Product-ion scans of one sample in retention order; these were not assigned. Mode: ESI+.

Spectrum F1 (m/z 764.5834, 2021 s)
mz,intensity
101.068,35
102.125,100
103.131,7
283.260,12
284.274,4
311.337,8
349.253,2
367.253,3
369.377,12
383.256,3
427.418,8
428.420,4
429.262,3
485.452,3
504.467,2
556.469,2
623.566,2
762.548,5

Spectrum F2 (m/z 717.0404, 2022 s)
mz,intensity
104.073,43
117.091,91
262.187,55
270.707,56
271.720,50
273.197,41
291.212,100
291.731,71
294.207,86
301.181,59
371.226,38
377.211,41
407.299,75
429.297,45
457.409,44
465.329,54
714.526,38
714.708,56

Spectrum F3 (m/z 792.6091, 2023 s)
mz,intensity
130.157,100
131.161,10
792.606,12

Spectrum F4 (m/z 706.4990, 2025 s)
mz,intensity
327.073,6
338.236,2
383.139,21
384.147,8
439.201,39
440.206,17
441.212,3
495.262,34
496.261,9
551.326,2
607.396,14
608.383,8
663.453,100
664.457,47
665.456,10
666.450,2
704.494,3
706.507,6

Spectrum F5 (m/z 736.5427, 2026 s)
mz,intensity
273.177,7
291.750,6
297.280,7
313.750,5
316.224,4
370.386,5
383.142,6
407.305,4
439.201,12
487.325,5
495.260,9
496.279,5
607.370,6
663.451,17
664.455,8
733.537,68
734.546,100
736.536,22

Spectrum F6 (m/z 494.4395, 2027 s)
mz,intensity
133.105,20
177.109,11
270.312,10
283.168,11
285.279,37
286.279,30
299.295,9
343.315,100
344.291,12
351.138,12
352.107,10
363.192,10
387.234,9
401.358,24
453.401,11
460.350,10
477.411,37
492.423,12

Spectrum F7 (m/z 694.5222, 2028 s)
mz,intensity
117.093,64
270.710,36
291.214,61
292.221,24
309.276,39
311.290,100
328.752,25
331.209,22
332.193,24
349.258,34
407.302,41
429.264,22
483.365,28
563.389,25
663.440,44
664.451,25
691.479,22
692.524,52

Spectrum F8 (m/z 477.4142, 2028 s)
mz,intensity
105.061,30
116.049,28
130.155,25
151.142,31
283.258,100
307.099,27
311.291,22
319.111,25
343.169,31
363.182,17
405.245,15
449.326,29
459.271,24
462.337,52
463.425,28
473.398,17
475.087,36
475.328,48

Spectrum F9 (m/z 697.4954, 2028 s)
mz,intensity
117.089,44
273.183,16
291.213,28
309.278,51
311.294,100
331.204,30
335.756,15
353.239,14
374.744,14
389.257,25
407.283,29
505.328,28
598.443,20
622.435,16
663.441,21
679.482,25
683.522,46
695.544,17

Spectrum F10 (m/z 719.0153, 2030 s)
mz,intensity
117.089,14
265.193,8
273.173,15
283.290,8
294.208,7
327.071,15
341.352,10
383.139,28
407.290,6
439.206,38
440.194,9
495.259,47
523.378,7
607.390,24
663.451,100
664.446,13
716.542,8
717.504,9

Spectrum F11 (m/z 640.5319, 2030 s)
mz,intensity
274.186,10
285.289,20
303.178,10
311.280,10
315.290,87
317.199,12
319.256,19
329.309,15
333.298,10
343.322,15
373.334,22
374.324,16
491.266,10
504.309,14
623.517,48
624.518,46
638.496,17
640.528,100

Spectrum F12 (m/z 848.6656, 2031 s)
mz,intensity
285.702,58
289.190,74
291.219,85
294.214,97
294.696,60
295.207,72
295.698,82
300.701,63
311.356,65
312.676,62
313.314,69
315.290,78
341.346,86
368.737,58
399.382,100
482.380,63
535.224,57
602.485,57

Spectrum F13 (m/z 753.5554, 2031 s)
mz,intensity
133.089,21
292.718,41
311.329,54
314.740,59
315.226,26
317.211,48
336.751,20
358.766,47
360.242,24
365.762,22
367.265,21
369.369,100
390.246,23
397.297,20
399.265,24
664.454,22
750.524,26
751.569,29

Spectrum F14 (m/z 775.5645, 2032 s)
mz,intensity
270.771,44
273.182,55
277.721,40
284.283,66
284.726,48
291.213,42
299.740,49
324.713,50
336.748,48
337.250,63
341.335,90
342.354,45
343.752,56
346.247,46
495.269,63
653.371,50
663.465,100
711.423,80

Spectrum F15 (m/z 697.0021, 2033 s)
mz,intensity
117.086,44
255.144,19
272.219,18
273.184,40
291.220,45
309.273,24
311.293,100
335.739,21
349.264,43
407.298,32
487.320,18
545.368,18
563.351,25
621.424,18
679.485,21
681.502,21
683.524,23
696.999,22

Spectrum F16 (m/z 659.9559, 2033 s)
mz,intensity
101.055,31
258.187,5
280.191,6
283.268,4
327.079,42
331.222,5
383.136,58
384.143,7
439.200,55
440.207,5
459.271,4
487.308,5
495.265,23
551.326,44
607.386,100
608.386,10
640.511,5
657.432,4

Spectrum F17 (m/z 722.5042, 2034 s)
mz,intensity
313.741,3
327.079,8
383.141,36
384.135,8
439.195,62
440.212,14
495.261,42
496.277,15
607.394,15
608.395,8
609.388,3
663.453,88
664.448,46
665.457,10
685.433,100
686.429,5
692.451,4
722.514,9

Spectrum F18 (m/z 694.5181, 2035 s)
mz,intensity
117.089,87
270.717,31
273.188,45
291.216,66
292.229,28
302.210,35
311.292,59
349.258,100
350.257,24
389.250,34
407.296,72
424.328,30
465.352,54
466.337,24
523.369,54
663.450,44
679.446,31
692.520,25

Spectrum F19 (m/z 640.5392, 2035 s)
mz,intensity
275.254,19
281.189,15
285.267,39
286.283,13
302.214,14
315.290,100
316.284,19
327.205,20
329.303,16
333.300,27
339.325,16
343.322,14
373.332,36
391.353,13
431.377,13
623.503,79
624.507,36
640.540,93

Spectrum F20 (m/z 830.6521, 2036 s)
mz,intensity
101.057,43
115.087,34
117.092,60
262.231,37
291.714,62
299.730,60
321.721,47
331.246,49
335.766,35
341.339,52
350.758,100
380.261,38
399.382,56
407.345,34
471.085,39
663.432,44
777.552,64
830.653,74

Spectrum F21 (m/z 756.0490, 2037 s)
mz,intensity
278.205,27
280.701,27
292.728,37
300.229,27
302.709,49
314.726,56
315.251,36
317.212,100
324.215,31
343.752,41
352.737,27
358.759,47
361.231,38
369.368,33
370.385,41
663.442,45
667.372,26
737.602,32

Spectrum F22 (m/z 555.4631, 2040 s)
mz,intensity
117.094,3
145.122,2
291.221,2
302.282,2
309.236,2
320.289,3
327.190,2
330.313,2
331.195,2
371.242,6
372.280,2
472.383,2
536.407,3
539.433,3
540.434,3
552.480,3
552.642,12
555.456,100

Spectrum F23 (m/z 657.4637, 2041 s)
mz,intensity
101.058,100
133.080,11
275.179,10
283.250,11
293.729,9
302.202,15
309.202,23
313.312,17
331.224,10
350.760,9
371.237,9
403.219,9
415.274,10
507.397,10
639.510,12
640.497,17
641.479,13
655.505,37

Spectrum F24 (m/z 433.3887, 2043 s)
mz,intensity
93.072,19
96.035,17
117.080,22
133.113,28
135.043,15
271.216,16
283.102,11
283.259,100
283.725,11
284.265,31
309.318,22
312.317,16
319.206,11
384.968,12
397.293,16
415.347,17
430.692,10
431.181,17

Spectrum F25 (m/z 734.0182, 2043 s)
mz,intensity
101.061,28
280.688,39
284.210,30
284.713,30
292.722,33
293.232,28
295.200,89
311.322,44
339.235,28
368.243,33
383.130,30
389.217,42
439.206,36
440.189,32
495.259,45
663.447,100
664.461,32
731.544,37

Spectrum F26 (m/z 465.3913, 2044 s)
mz,intensity
127.106,2
130.091,3
177.190,3
253.217,3
283.181,7
295.120,3
309.083,4
310.251,4
312.098,3
362.345,2
395.966,3
415.428,3
424.395,2
425.150,4
450.363,3
463.298,5
463.533,3
465.394,100

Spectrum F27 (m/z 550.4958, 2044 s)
mz,intensity
105.064,7
177.060,5
247.306,5
283.297,18
284.292,6
296.318,5
298.349,100
299.348,39
312.283,8
341.342,12
401.319,7
533.480,11
535.456,12
536.454,8
545.231,5
547.364,7
548.516,22
548.760,6

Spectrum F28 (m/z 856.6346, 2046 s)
mz,intensity
96.085,43
115.070,44
273.190,35
274.167,41
283.321,41
287.202,55
311.326,62
312.266,39
341.345,100
363.181,38
375.258,40
391.824,45
399.407,47
407.363,37
409.269,35
487.319,44
491.346,37
745.468,37

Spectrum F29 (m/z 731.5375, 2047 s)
mz,intensity
101.059,32
292.723,55
293.243,18
295.193,21
300.296,22
315.240,26
336.741,25
337.243,25
339.222,17
339.723,17
369.360,25
543.340,21
565.315,20
711.551,17
712.560,19
728.586,62
729.584,100
731.546,32

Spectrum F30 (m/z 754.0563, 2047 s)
mz,intensity
101.058,100
117.088,79
299.731,66
302.205,47
311.330,61
320.248,40
321.742,86
322.245,36
324.221,36
343.753,76
344.270,50
346.227,59
369.372,45
604.385,63
609.349,40
671.526,64
735.626,40
751.515,68

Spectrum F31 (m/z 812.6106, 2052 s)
mz,intensity
291.215,19
302.227,14
303.185,15
317.707,18
331.222,29
331.731,17
342.316,15
351.229,19
375.239,16
459.284,14
523.377,14
554.422,14
600.475,21
661.471,14
681.409,21
737.500,17
797.569,15
812.606,100

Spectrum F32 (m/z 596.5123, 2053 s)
mz,intensity
271.264,16
272.262,19
285.266,37
300.289,17
329.306,100
330.305,43
387.341,19
389.270,15
402.070,12
407.323,13
484.379,15
579.474,74
579.647,13
580.474,34
580.651,17
581.469,13
594.517,29
596.512,35

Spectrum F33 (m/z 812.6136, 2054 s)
mz,intensity
115.073,15
117.088,17
118.100,15
133.088,21
227.193,19
289.322,15
311.321,27
319.200,15
331.210,31
372.227,15
386.258,17
400.406,18
408.291,18
507.275,16
680.448,23
758.205,18
795.594,18
812.616,100

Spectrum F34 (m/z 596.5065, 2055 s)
mz,intensity
117.094,12
271.272,20
272.270,15
285.271,28
327.210,14
329.306,82
330.300,12
387.348,25
388.343,13
403.220,16
415.250,10
457.300,11
563.361,12
579.478,100
580.474,25
581.470,11
594.495,16
594.727,12

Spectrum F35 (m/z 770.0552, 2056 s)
mz,intensity
264.212,42
313.208,45
313.300,46
314.244,45
317.215,41
341.339,100
342.748,52
343.212,42
356.295,65
377.246,66
378.785,45
381.377,90
401.389,46
433.286,69
465.112,41
755.579,59
767.562,95
768.063,84

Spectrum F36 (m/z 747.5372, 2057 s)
mz,intensity
133.083,9
293.198,15
317.714,19
321.750,10
341.333,11
342.367,10
353.210,16
377.800,16
380.255,9
429.270,10
441.269,10
463.286,11
560.347,10
695.993,17
739.508,17
744.573,25
745.535,41
747.543,100

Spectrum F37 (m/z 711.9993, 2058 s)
mz,intensity
262.190,32
273.185,100
294.196,39
295.196,39
302.201,27
309.216,29
314.736,77
315.235,31
317.203,48
323.733,29
341.328,27
346.259,33
384.251,35
507.379,31
563.374,51
691.491,27
695.596,36
709.486,37

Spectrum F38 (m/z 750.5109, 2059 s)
mz,intensity
101.059,28
283.294,35
298.243,24
298.740,45
299.733,67
311.332,54
327.206,35
328.763,48
341.344,26
369.377,71
397.238,34
427.417,37
604.388,23
709.373,21
735.621,46
747.553,58
748.548,100
749.007,31

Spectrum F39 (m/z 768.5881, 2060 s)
mz,intensity
95.084,2
102.126,2
133.090,1
199.171,1
291.242,1
313.328,1
315.250,2
331.172,1
342.269,1
375.280,2
377.779,1
463.253,1
487.325,1
751.565,2
755.595,2
765.808,3
766.546,4
768.580,100

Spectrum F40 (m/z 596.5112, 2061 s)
mz,intensity
115.073,10
252.876,6
271.263,10
272.268,6
285.274,23
287.196,6
329.302,100
330.309,43
331.277,6
387.343,22
388.349,6
415.239,7
463.384,10
465.346,6
579.477,34
581.484,10
593.534,6
594.500,7

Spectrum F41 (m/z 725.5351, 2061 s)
mz,intensity
117.084,52
133.089,40
265.147,44
333.790,45
341.334,100
381.366,55
382.365,56
385.359,77
397.249,59
621.412,54
685.438,52
707.561,41
711.557,83
717.014,55
717.513,65
719.472,43
722.508,67
723.487,72

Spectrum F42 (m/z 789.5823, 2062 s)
mz,intensity
117.092,41
130.154,100
273.182,58
280.195,30
291.206,55
300.225,30
309.216,55
327.193,27
341.340,45
353.811,27
407.297,33
425.307,28
446.458,35
561.406,28
661.436,27
705.566,31
730.521,29
772.565,49

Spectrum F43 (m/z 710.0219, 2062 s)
mz,intensity
133.080,40
262.190,29
270.713,38
273.186,58
277.718,30
280.194,69
299.726,46
302.206,54
302.704,33
314.734,55
317.207,70
343.755,43
346.223,46
449.307,37
516.335,48
522.275,28
707.498,100
708.502,88

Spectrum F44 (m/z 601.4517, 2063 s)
mz,intensity
130.154,100
133.109,30
280.206,38
291.231,29
331.238,57
369.262,29
371.238,56
389.301,36
411.270,74
415.264,50
429.277,38
482.349,55
485.337,28
505.366,32
582.468,40
583.430,52
598.522,29
599.495,87

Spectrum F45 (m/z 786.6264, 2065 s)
mz,intensity
117.087,11
270.715,8
282.250,7
283.289,8
286.198,8
291.220,11
311.298,9
323.193,8
335.765,8
353.218,7
369.363,9
370.370,8
429.280,10
610.488,8
769.595,12
770.575,11
771.589,10
786.621,100

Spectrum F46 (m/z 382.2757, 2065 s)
mz,intensity
99.034,2
112.019,2
113.023,2
126.035,29
128.033,2
130.160,4
281.100,3
306.238,1
309.227,2
322.157,3
347.264,2
363.316,4
364.318,4
365.255,3
371.426,2
380.200,2
380.343,3
382.279,100

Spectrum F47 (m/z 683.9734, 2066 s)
mz,intensity
101.055,94
254.136,56
292.719,92
299.291,68
301.721,57
323.227,55
325.261,43
338.254,47
355.079,59
359.014,59
375.189,54
391.190,44
429.083,100
430.092,49
664.457,70
667.543,70
668.530,57
681.485,57

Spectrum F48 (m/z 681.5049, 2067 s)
mz,intensity
133.082,46
225.033,40
276.147,75
299.293,59
314.230,43
317.205,45
331.166,50
333.212,42
353.231,50
381.378,94
385.364,60
397.245,61
429.093,100
439.199,41
546.839,42
657.357,41
663.449,83
667.531,99

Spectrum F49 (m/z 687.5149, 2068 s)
mz,intensity
258.179,32
270.710,29
273.182,25
292.724,58
293.228,31
295.206,37
300.228,31
302.717,34
304.207,32
324.218,29
341.334,100
347.204,49
353.252,44
453.340,27
679.451,42
684.574,29
685.537,65
687.507,63

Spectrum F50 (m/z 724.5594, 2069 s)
mz,intensity
199.162,1
227.195,1
271.214,1
283.282,2
287.183,1
311.303,1
341.341,3
349.252,1
359.272,1
385.365,1
429.294,1
657.347,1
685.428,1
705.462,2
707.526,2
721.490,3
722.504,3
724.555,100

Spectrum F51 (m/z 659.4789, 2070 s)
mz,intensity
112.042,39
130.158,90
133.085,68
278.707,39
283.260,47
309.181,50
311.307,48
320.676,40
377.214,89
459.272,71
460.408,36
505.262,36
508.280,37
529.386,45
634.384,39
640.507,63
656.541,100
657.483,85

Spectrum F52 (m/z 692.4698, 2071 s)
mz,intensity
115.075,41
117.088,49
255.232,32
262.197,29
270.703,35
291.215,100
295.202,41
309.226,30
341.339,49
342.340,28
349.257,33
407.283,38
408.293,31
429.287,30
526.239,28
540.407,27
689.503,68
690.516,28

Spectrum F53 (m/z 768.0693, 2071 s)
mz,intensity
117.089,60
255.233,100
256.230,49
262.709,25
270.705,55
271.228,17
302.206,23
311.333,45
349.257,18
370.365,18
407.288,24
556.406,19
621.401,18
737.501,21
762.024,21
765.540,26
766.074,25
766.537,72

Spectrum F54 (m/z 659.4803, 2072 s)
mz,intensity
133.084,91
295.701,48
336.257,65
341.339,70
377.220,35
385.364,82
421.225,42
459.284,43
460.285,45
499.347,47
508.427,41
601.466,39
640.494,68
650.961,45
653.423,39
656.510,67
657.480,100
659.485,83

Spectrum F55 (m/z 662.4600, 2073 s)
mz,intensity
279.702,76
283.301,67
323.233,71
336.766,78
341.350,63
353.204,67
358.760,70
375.251,54
377.218,52
400.811,51
439.193,48
607.389,51
616.443,48
653.421,71
653.933,65
654.457,48
659.474,100
660.582,56

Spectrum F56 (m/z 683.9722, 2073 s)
mz,intensity
111.125,24
117.090,27
133.082,32
276.155,64
292.721,46
293.215,28
308.252,28
323.221,46
341.348,26
363.303,23
367.257,30
371.251,25
385.359,35
419.239,32
667.532,100
668.556,32
681.526,33
683.964,37

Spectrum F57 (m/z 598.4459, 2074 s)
mz,intensity
117.088,16
157.118,17
271.264,11
273.262,11
291.214,10
299.289,37
329.304,100
330.311,27
371.230,17
387.348,14
389.268,12
407.293,12
429.276,16
487.318,18
579.487,36
580.482,30
583.433,10
596.491,37

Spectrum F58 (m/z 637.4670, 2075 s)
mz,intensity
113.055,21
133.096,19
272.199,19
276.161,23
298.300,37
309.203,24
333.194,29
341.331,47
343.318,43
353.218,38
385.363,30
411.350,41
421.231,31
489.408,23
499.361,21
623.509,100
629.953,38
635.419,24

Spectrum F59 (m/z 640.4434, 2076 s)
mz,intensity
133.081,40
276.142,27
309.205,31
320.164,20
329.308,22
331.203,30
333.181,22
336.254,23
341.330,37
342.341,45
343.322,36
358.279,23
412.359,30
421.261,20
505.784,31
623.506,100
624.514,35
638.532,52

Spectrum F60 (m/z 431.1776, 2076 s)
mz,intensity
105.063,2
130.153,2
257.079,2
265.128,2
374.101,3
385.097,4
390.122,2
399.112,6
400.122,5
401.128,9
402.143,3
403.131,3
412.355,2
415.148,77
416.150,14
417.201,2
429.304,7
431.179,100

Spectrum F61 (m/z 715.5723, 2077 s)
mz,intensity
130.156,100
252.143,13
284.294,19
287.263,13
291.725,31
294.209,25
320.747,15
325.294,14
331.239,15
341.329,23
347.210,12
352.256,13
361.224,14
375.267,12
586.425,13
620.428,13
712.998,13
713.496,33

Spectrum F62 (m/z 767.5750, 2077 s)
mz,intensity
102.121,28
117.091,37
256.237,26
291.211,66
302.214,33
311.334,32
313.275,25
339.224,26
341.340,26
349.245,25
369.374,55
387.227,25
429.283,30
465.349,35
503.353,25
651.432,29
765.566,80
767.571,100

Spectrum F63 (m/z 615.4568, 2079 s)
mz,intensity
133.085,44
265.212,34
289.149,46
309.190,66
341.348,100
353.243,44
377.217,35
385.373,64
386.356,36
415.254,52
422.254,40
429.273,45
472.779,36
557.427,50
558.458,36
573.339,35
603.397,47
613.478,82

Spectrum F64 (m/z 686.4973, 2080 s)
mz,intensity
101.053,7
102.128,3
292.713,7
295.197,3
321.734,9
322.241,4
338.241,3
355.073,4
367.243,4
431.095,3
513.338,4
531.363,3
623.495,3
642.420,3
667.534,6
668.536,4
684.570,13
686.487,100

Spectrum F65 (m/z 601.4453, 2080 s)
mz,intensity
105.064,28
113.058,34
117.088,26
262.209,30
276.174,27
287.706,33
291.216,35
299.296,26
338.731,38
371.234,40
415.254,100
429.287,50
487.317,56
569.327,34
585.487,37
598.541,29
598.904,46
599.456,82

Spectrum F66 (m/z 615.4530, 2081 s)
mz,intensity
133.085,18
276.153,18
297.310,16
309.205,19
341.343,22
342.345,22
358.775,17
377.218,26
395.221,23
415.252,18
419.238,17
421.238,30
441.300,18
507.277,17
597.467,24
612.515,29
613.437,40
615.444,100

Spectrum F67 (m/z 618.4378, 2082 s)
mz,intensity
117.086,29
133.082,28
265.160,30
294.214,29
296.184,34
297.319,30
331.167,29
336.263,26
353.209,26
358.266,46
385.367,55
386.371,41
397.300,28
421.241,29
569.298,41
613.337,30
615.439,49
616.464,100

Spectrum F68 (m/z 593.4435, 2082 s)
mz,intensity
265.159,40
303.179,26
327.196,27
341.351,34
343.323,43
377.219,73
385.358,75
387.349,26
420.251,25
421.234,37
471.332,40
527.390,52
547.331,45
569.320,37
573.405,27
574.418,29
577.458,27
579.481,100

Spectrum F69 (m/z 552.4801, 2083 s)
mz,intensity
285.272,7
298.345,15
341.344,6
343.322,9
344.318,4
534.483,2
535.462,8
550.623,100

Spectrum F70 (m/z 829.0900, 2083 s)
mz,intensity
117.093,56
270.128,32
281.042,67
291.226,40
299.067,57
299.301,42
317.202,100
317.739,37
328.235,34
331.217,34
341.336,33
355.062,70
357.754,33
359.041,44
458.336,34
694.538,35
697.396,35
824.547,40

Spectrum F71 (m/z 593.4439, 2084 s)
mz,intensity
105.067,36
117.086,53
130.159,36
133.086,100
265.155,61
299.283,53
327.199,86
329.302,36
341.336,35
371.241,37
375.196,35
377.206,89
385.362,67
397.240,49
421.241,66
569.311,39
579.497,87
590.421,45

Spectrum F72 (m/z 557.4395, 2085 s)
mz,intensity
89.058,1
101.075,1
102.127,6
124.070,1
133.080,1
244.250,1
249.194,1
299.278,1
327.216,1
370.228,1
371.207,2
396.344,1
423.270,1
447.235,1
481.943,1
554.539,1
555.452,32
557.437,100

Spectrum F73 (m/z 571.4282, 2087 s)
mz,intensity
133.085,41
283.173,25
303.186,23
309.181,31
327.191,24
333.200,33
337.228,24
341.341,25
371.214,46
372.236,33
385.387,26
457.370,25
485.309,27
507.332,26
551.454,25
567.294,24
569.364,22
571.428,100

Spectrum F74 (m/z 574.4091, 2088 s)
mz,intensity
133.084,89
283.171,27
305.170,32
309.201,31
333.191,78
341.337,48
378.235,30
382.262,31
417.260,30
421.242,64
427.313,28
428.759,51
465.262,28
513.403,31
514.419,31
525.304,40
569.301,100
572.514,45

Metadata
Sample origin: Streptomyces fradiae
Acquired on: micrOTOF-Q II
Run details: extract: ethyl acetate; material: bacterial culture extract; insecticidal activity class: A; method: C18 reverse phase, ESI positive, micrOTOF-Q II; medium: A1 liquid medium
Dataset: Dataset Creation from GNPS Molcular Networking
